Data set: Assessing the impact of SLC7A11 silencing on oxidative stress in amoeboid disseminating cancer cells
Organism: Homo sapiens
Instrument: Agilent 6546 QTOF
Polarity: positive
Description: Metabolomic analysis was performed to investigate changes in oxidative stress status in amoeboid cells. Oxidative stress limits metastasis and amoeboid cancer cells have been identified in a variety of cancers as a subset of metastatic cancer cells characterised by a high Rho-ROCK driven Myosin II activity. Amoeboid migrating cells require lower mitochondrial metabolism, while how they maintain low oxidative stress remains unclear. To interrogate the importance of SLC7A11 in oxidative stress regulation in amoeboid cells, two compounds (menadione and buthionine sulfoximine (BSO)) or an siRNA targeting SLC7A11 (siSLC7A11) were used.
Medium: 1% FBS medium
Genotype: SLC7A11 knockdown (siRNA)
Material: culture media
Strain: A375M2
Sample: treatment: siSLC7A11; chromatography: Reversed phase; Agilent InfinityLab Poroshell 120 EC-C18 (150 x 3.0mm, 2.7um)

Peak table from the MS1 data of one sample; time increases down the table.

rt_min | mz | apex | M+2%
4.35 | 454.066 | 8.5e3 | -
4.35 | 303.042 | 8.4e3 | -
4.35 | 343.043 | 8.4e3 | -
4.35 | 319.032 | 8.2e3 | -
4.35 | 772.089 | 7.0e3 | -
4.35 | 519.085 | 6.5e3 | -
4.37 | 173.091 | 2.2e4 | -
4.37 | 352.097 | 2.2e4 | 21
4.37 | 204.089 | 1.7e4 | -
4.37 | 692.103 | 1.2e4 | -
4.37 | 214.001 | 1.2e4 | -
4.37 | 395.052 | 1.2e4 | -
4.37 | 535.063 | 1.2e4 | -
4.37 | 627.083 | 9.3e3 | -
4.37 | 198.023 | 8.2e3 | -
4.37 | 240.133 | 7.0e3 | -
4.37 | 155.973 | 6.6e3 | -
4.37 | 676.126 | 6.4e3 | -
4.39 | 390.056 | 4.9e4 | -
4.39 | 223.067 | 4.5e4 | 7
4.39 | 541.079 | 2.6e4 | -
4.39 | 396.072 | 1.8e4 | -
4.39 | 547.097 | 1.5e4 | -
4.39 | 371.078 | 1.0e4 | -
4.39 | 481.139 | 9.2e3 | -
4.39 | 606.097 | 7.2e3 | -
4.39 | 393.060 | 6.9e3 | -
4.40 | 281.988 | 3.3e4 | -
4.40 | 127.086 | 1.9e4 | -
4.40 | 374.078 | 1.7e4 | -
4.40 | 612.116 | 1.5e4 | -
4.40 | 248.053 | 1.4e4 | -
4.40 | 127.050 | 1.4e4 | -
4.40 | 482.067 | 1.3e4 | -
4.40 | 188.002 | 1.0e4 | -
4.40 | 401.006 | 9.2e3 | -
4.40 | 618.134 | 8.3e3 | -
4.40 | 763.140 | 7.7e3 | -
4.40 | 417.242 | 7.2e3 | -
4.40 | 258.027 | 7.2e3 | -
4.40 | 226.071 | 7.1e3 | -
4.40 | 166.017 | 6.6e3 | -
4.42 | 461.093 | 3.1e4 | -
4.42 | 100.039 | 1.8e4 | -
4.42 | 423.133 | 1.6e4 | 20
4.42 | 442.114 | 1.5e4 | -
4.42 | 467.110 | 1.5e4 | -
4.42 | 227.033 | 9.8e3 | -
4.42 | 467.153 | 8.0e3 | -
4.42 | 414.995 | 7.2e3 | -
4.42 | 677.136 | 6.9e3 | -
4.44 | 239.032 | 5.1e4 | -
4.44 | 445.116 | 7.3e3 | -
4.44 | 522.213 | 6.5e3 | -
4.45 | 197.127 | 5.1e4 | -
4.45 | 256.175 | 3.3e4 | -
4.45 | 538.190 | 2.6e4 | -
4.45 | 116.070 | 1.6e4 | -
4.45 | 599.323 | 1.2e4 | -
4.45 | 224.102 | 1.2e4 | -
4.45 | 114.102 | 9.8e3 | -
4.45 | 282.154 | 7.7e3 | -
4.47 | 237.133 | 4.9e4 | -
4.47 | 353.025 | 1.4e4 | -
4.47 | 142.085 | 1.3e4 | -
4.47 | 130.104 | 9.7e3 | -
4.47 | 560.171 | 7.5e3 | -
4.47 | 375.006 | 7.5e3 | -
4.47 | 262.114 | 6.8e3 | -
4.47 | 305.120 | 6.7e3 | -
4.49 | 304.136 | 1.5e4 | -
4.49 | 213.122 | 1.2e4 | -
4.49 | 621.303 | 1.1e4 | -
4.49 | 196.124 | 8.6e3 | -
4.50 | 258.143 | 3.3e4 | -
4.50 | 175.118 | 2.4e4 | -
4.50 | 174.110 | 1.6e4 | -
4.50 | 254.160 | 1.2e4 | -
4.52 | 300.156 | 1.8e4 | -
4.52 | 110.059 | 8.2e3 | -
4.52 | 169.132 | 8.1e3 | -
4.54 | 323.149 | 3.1e4 | -
4.54 | 284.141 | 1.2e4 | -
4.54 | 300.370 | 9.9e3 | -
4.54 | 238.136 | 7.9e3 | -
4.54 | 484.125 | 6.9e3 | -
4.55 | 452.104 | 3.3e4 | -
4.55 | 338.113 | 1.3e4 | -
4.57 | 474.085 | 1.3e4 | -
4.62 | 122.070 | 2.3e4 | -
4.64 | 144.047 | 8.5e3 | -
4.67 | 104.106 | 1.6e4 | -
4.69 | 333.009 | 9.2e3 | -
4.70 | 506.106 | 6.7e3 | -
4.72 | 193.972 | 6.8e3 | -
4.74 | 126.127 | 9.5e3 | -
4.74 | 152.946 | 9.0e3 | -
4.74 | 246.934 | 7.1e3 | -
4.87 | 136.973 | 6.5e3 | -
4.89 | 400.933 | 8.0e3 | -
